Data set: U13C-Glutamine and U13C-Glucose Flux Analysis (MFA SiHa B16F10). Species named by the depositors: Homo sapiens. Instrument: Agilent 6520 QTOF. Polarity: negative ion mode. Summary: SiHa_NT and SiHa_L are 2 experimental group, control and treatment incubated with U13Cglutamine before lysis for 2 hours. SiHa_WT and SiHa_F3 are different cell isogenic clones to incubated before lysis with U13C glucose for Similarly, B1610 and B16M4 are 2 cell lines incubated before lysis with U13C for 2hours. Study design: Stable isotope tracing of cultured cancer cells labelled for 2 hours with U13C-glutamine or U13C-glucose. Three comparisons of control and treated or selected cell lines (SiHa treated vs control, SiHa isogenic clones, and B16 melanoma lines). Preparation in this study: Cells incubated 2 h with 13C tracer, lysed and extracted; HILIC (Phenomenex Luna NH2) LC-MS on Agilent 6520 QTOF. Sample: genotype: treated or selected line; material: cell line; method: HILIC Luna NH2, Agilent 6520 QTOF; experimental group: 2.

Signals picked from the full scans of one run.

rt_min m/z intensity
8.92 840.560 1.3e3
8.92 501.096 1.1e3
8.94 700.525 3.6e3
8.94 276.048 2.0e3
8.94 445.205 1.3e3
8.94 682.580 1.2e3
8.95 571.494 2.7e3
8.95 304.059 2.2e3
8.95 210.928 1.3e3
8.97 435.082 3.9e3
8.97 326.028 3.7e3
8.97 329.090 3.3e3
8.97 635.207 3.2e3
8.97 327.025 3.2e3
8.97 781.568 2.8e3
8.97 124.991 1.4e3
8.99 274.045 4.1e3
8.99 217.066 2.2e3
8.99 521.113 1.5e3
8.99 307.107 1.5e3
9.00 245.090 3.6e3
9.00 444.133 2.0e3
9.00 405.144 1.8e3
9.00 120.042 1.7e3
9.00 343.093 1.4e3
9.00 312.105 1.4e3
9.02 316.061 1.5e3
9.02 289.059 1.5e3
9.02 286.095 1.3e3
9.02 333.098 1.2e3
9.04 220.052 2.3e3
9.05 347.086 2.5e3
9.05 405.138 1.9e3
9.05 637.206 1.9e3
9.05 124.989 1.6e3
9.05 402.132 1.4e3
9.07 636.206 1.6e3
9.09 132.081 1.8e3
9.09 255.089 1.1e3
9.12 176.005 2.6e3
